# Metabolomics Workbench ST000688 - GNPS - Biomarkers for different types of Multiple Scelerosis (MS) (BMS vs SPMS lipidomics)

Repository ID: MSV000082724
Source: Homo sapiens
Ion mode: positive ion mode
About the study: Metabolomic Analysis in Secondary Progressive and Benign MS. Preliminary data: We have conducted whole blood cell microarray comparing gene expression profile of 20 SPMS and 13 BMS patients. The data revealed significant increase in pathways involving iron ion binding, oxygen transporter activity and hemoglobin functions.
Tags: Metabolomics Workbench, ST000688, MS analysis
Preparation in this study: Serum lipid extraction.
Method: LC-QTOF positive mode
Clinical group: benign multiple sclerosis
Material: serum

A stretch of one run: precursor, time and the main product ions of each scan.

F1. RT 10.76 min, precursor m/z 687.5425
strong (>30%): 687.5491
medium (5-30%): 523.4738
weak (<5%): 102.1272 245.2273 287.2580 432.0889

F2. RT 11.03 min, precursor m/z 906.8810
strong (>30%): 605.5500 607.5652 633.5815
medium (5-30%): 549.4871 577.5190 661.6124
weak (<5%): 579.5340

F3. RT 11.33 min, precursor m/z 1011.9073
strong (>30%): 1011.9155
medium (5-30%): 690.6443
weak (<5%): 601.5209 602.5220 625.5161 626.5173 664.6273 689.6406 711.6384 712.6266 738.6382 907.6680 952.0283 953.5616 953.8536 981.8057 994.8871 1008.6354

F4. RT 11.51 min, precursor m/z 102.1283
strong (>30%): 58.0681 60.0475 60.0842 102.1291
medium (5-30%): 72.0823 74.0985
weak (<5%): 53.0050 57.0723

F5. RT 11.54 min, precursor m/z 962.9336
strong (>30%): 577.5174 605.5488 661.6111 663.6274 689.6422
weak (<5%): 549.4869 633.5789 691.6589 717.6724 945.8790

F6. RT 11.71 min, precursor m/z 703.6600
strong (>30%): 703.6581
medium (5-30%): 184.0727
weak (<5%): 109.1002 685.5618

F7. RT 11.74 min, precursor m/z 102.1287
strong (>30%): 58.0675 60.0466 60.0832 102.1280
medium (5-30%): 74.0978
weak (<5%): 53.0044 57.0720 72.0823

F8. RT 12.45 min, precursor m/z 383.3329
strong (>30%): 301.1402 383.3301
weak (<5%): 301.2109 302.1437
